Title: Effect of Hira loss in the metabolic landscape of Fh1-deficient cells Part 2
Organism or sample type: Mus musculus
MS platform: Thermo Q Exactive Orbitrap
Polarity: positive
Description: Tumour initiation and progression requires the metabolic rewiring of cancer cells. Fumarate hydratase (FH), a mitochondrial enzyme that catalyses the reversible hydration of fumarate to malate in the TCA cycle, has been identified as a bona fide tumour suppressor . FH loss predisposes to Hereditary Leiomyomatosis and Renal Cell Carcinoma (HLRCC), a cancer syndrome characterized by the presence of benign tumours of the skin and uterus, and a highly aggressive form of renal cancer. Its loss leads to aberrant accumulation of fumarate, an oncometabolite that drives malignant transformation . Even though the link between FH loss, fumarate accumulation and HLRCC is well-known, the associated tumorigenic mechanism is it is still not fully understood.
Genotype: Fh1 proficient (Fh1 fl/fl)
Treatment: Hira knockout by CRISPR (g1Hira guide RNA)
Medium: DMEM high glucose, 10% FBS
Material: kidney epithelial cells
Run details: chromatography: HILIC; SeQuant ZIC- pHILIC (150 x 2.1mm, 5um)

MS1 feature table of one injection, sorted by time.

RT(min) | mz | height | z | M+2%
20.27 | 97.991 | 1.2e5 | - | -
20.29 | 114.091 | 1.2e6 | - | -
20.29 | 271.143 | 2.2e5 | - | -
20.31 | 212.009 | 1.3e5 | - | -
20.33 | 293.196 | 9.5e4 | - | -
20.36 | 305.251 | 7.2e5 | - | -
20.36 | 177.112 | 1.4e5 | - | -
20.40 | 212.118 | 1.1e5 | - | -
20.42 | 212.011 | 1.2e5 | - | -
20.44 | 212.062 | 1.2e5 | - | -
20.46 | 212.106 | 4.1e5 | - | -
20.46 | 143.040 | 4.0e5 | - | -
20.48 | 140.971 | 3.2e5 | - | -
20.59 | 127.075 | 1.4e5 | - | -
20.61 | 88.076 | 4.9e5 | - | -
20.61 | 123.040 | 4.2e5 | - | -
20.61 | 164.067 | 3.3e5 | - | -
20.63 | 119.040 | 1.1e5 | - | -
20.67 | 462.146 | 2.2e5 | 1 | -
20.67 | 152.128 | 2.1e5 | - | -
20.72 | 831.113 | 1.6e5 | - | -
20.78 | 151.112 | 9.8e4 | - | -
20.80 | 81.017 | 9.7e4 | - | -
20.82 | 98.984 | 8.5e5 | - | -
20.84 | 212.178 | 1.5e5 | - | -
20.87 | 114.091 | 1.2e6 | - | -
20.87 | 212.084 | 4.9e5 | - | -
20.87 | 212.109 | 2.2e5 | - | -
20.87 | 212.125 | 1.7e5 | - | -
20.89 | 830.861 | 1.0e5 | 3 | -
20.91 | 212.180 | 1.3e5 | - | -
20.91 | 218.949 | 1.3e5 | - | -
20.93 | 287.149 | 2.0e5 | - | -
20.95 | 196.080 | 2.0e5 | - | -
20.95 | 831.028 | 1.3e5 | - | -
20.97 | 348.028 | 1.6e5 | - | -
20.97 | 212.012 | 1.2e5 | - | -
20.97 | 831.279 | 1.2e5 | - | -
21.08 | 251.176 | 1.7e5 | - | -
21.10 | 98.984 | 9.8e5 | - | -
21.10 | 212.112 | 1.9e5 | - | -
21.10 | 482.405 | 1.1e5 | - | -
21.12 | 212.128 | 1.7e5 | - | -
21.12 | 406.222 | 1.6e5 | - | -
21.14 | 212.087 | 4.3e5 | - | -
21.14 | 220.133 | 1.9e5 | - | -
21.14 | 380.337 | 9.5e4 | - | -
21.16 | 329.159 | 8.0e5 | 1 | -
21.16 | 420.259 | 4.9e5 | 1 | -
21.16 | 506.296 | 2.7e5 | 1 | -
21.16 | 212.081 | 1.9e5 | - | -
21.16 | 259.154 | 1.8e5 | - | -
21.16 | 434.275 | 1.7e5 | - | -
21.16 | 273.097 | 1.5e5 | - | -
21.16 | 438.379 | 1.4e5 | - | -
21.16 | 185.081 | 1.2e5 | - | -
21.16 | 212.118 | 1.1e5 | - | -
21.18 | 361.222 | 9.9e5 | 1 | -
21.18 | 378.248 | 5.5e5 | 1 | -
21.18 | 448.290 | 2.3e5 | - | -
21.18 | 441.188 | 2.1e5 | - | -
21.18 | 161.096 | 1.2e5 | - | -
21.18 | 383.204 | 1.0e5 | - | -
21.18 | 267.172 | 1.0e5 | - | -
21.20 | 394.352 | 1.4e5 | - | -
21.20 | 111.008 | 1.0e5 | - | -
21.23 | 310.235 | 1.7e5 | - | -
21.23 | 109.101 | 1.3e5 | - | -
21.23 | 264.253 | 1.0e5 | - | -
21.23 | 408.368 | 1.0e5 | - | -
21.25 | 139.003 | 1.7e5 | - | -
21.25 | 336.310 | 1.4e5 | - | -
21.25 | 209.165 | 1.3e5 | - | -
21.25 | 237.196 | 1.1e5 | - | -
21.27 | 316.248 | 1.2e5 | - | -
21.27 | 212.009 | 1.2e5 | - | -
21.27 | 213.076 | 1.1e5 | - | -
21.29 | 343.211 | 1.3e6 | 1 | -
21.29 | 98.984 | 9.5e5 | - | -
21.29 | 360.238 | 1.2e5 | - | -
21.29 | 228.196 | 1.1e5 | - | -
21.29 | 261.242 | 1.1e5 | - | -
21.29 | 350.326 | 1.0e5 | - | -
21.31 | 388.227 | 3.9e5 | - | -
21.31 | 258.279 | 2.5e5 | - | -
21.31 | 290.186 | 2.4e5 | - | -
21.31 | 269.138 | 2.2e5 | - | -
21.31 | 275.258 | 1.9e5 | - | -
21.31 | 244.227 | 1.6e5 | - | -
21.33 | 279.159 | 7.5e5 | - | -
21.33 | 278.211 | 1.3e5 | - | -
21.37 | 205.086 | 1.4e5 | - | -
21.37 | 280.263 | 1.1e5 | - | -
21.39 | 208.170 | 6.1e5 | 1 | -
21.39 | 389.230 | 1.3e5 | - | -
21.42 | 212.128 | 1.6e5 | - | -
21.42 | 156.138 | 1.3e5 | - | -
21.44 | 172.169 | 1.1e5 | - | -
21.46 | 88.076 | 7.5e5 | - | -
21.46 | 228.232 | 1.5e5 | - | -
21.48 | 200.201 | 1.6e5 | - | -
21.50 | 220.169 | 2.6e5 | - | -
21.50 | 202.180 | 2.1e5 | - | -
21.52 | 830.863 | 1.0e5 | - | -
21.52 | 230.140 | 9.8e4 | - | -
21.54 | 212.081 | 1.4e5 | - | -
21.61 | 212.118 | 1.8e5 | - | -
21.63 | 118.065 | 1.0e5 | - | -
21.67 | 83.060 | 9.3e5 | - | -
21.67 | 212.081 | 1.7e5 | - | -
21.71 | 212.064 | 1.6e5 | - | -
21.80 | 83.060 | 9.3e5 | - | -
21.80 | 98.984 | 8.0e5 | - | -
21.80 | 212.180 | 1.1e5 | - | -
21.86 | 98.984 | 8.1e5 | - | -
21.88 | 212.125 | 1.5e5 | - | -
21.97 | 404.187 | 5.8e5 | 1 | -
22.01 | 151.032 | 6.2e5 | - | -
22.03 | 372.232 | 8.4e5 | 1 | -
22.05 | 98.984 | 7.2e5 | - | -
22.12 | 114.091 | 1.2e6 | - | -
22.27 | 98.984 | 8.2e5 | - | -
22.27 | 88.076 | 6.7e5 | - | -
22.31 | 212.064 | 1.2e5 | - | -
22.37 | 98.984 | 7.6e5 | - | -
22.37 | 212.061 | 1.3e5 | - | -
22.46 | 98.984 | 8.1e5 | - | -
22.46 | 212.127 | 1.4e5 | - | -
22.48 | 212.112 | 9.9e4 | - | -
22.50 | 431.198 | 4.5e5 | 1 | -
22.52 | 288.149 | 4.3e5 | 1 | -
22.54 | 88.076 | 6.7e5 | - | -
22.54 | 212.076 | 9.8e4 | - | -
22.59 | 212.063 | 1.2e5 | - | -
22.73 | 358.216 | 1.4e5 | 1 | -
22.75 | 98.984 | 8.0e5 | - | -
22.88 | 212.065 | 1.1e5 | - | -
23.07 | 326.378 | 3.7e5 | 1 | -
23.11 | 98.984 | 7.1e5 | - | -
23.14 | 212.081 | 1.1e5 | - | -
23.24 | 214.253 | 1.4e5 | - | -
23.26 | 98.984 | 7.4e5 | - | -
23.43 | 332.331 | 4.8e5 | 1 | -
23.43 | 212.081 | 1.1e5 | - | -
23.56 | 228.268 | 9.6e5 | - | -
23.60 | 304.300 | 5.0e5 | - | -
23.63 | 98.984 | 7.2e5 | - | -
23.63 | 88.076 | 6.4e5 | - | -
23.63 | 229.272 | 1.6e5 | - | -
23.75 | 305.303 | 1.3e5 | - | -
23.99 | 98.984 | 6.7e5 | - | -
24.03 | 88.076 | 6.7e5 | - | -
24.03 | 114.066 | 5.7e5 | - | -
24.20 | 88.076 | 6.8e5 | - | -
24.37 | 88.076 | 6.4e5 | - | -
24.56 | 88.076 | 6.2e5 | - | -
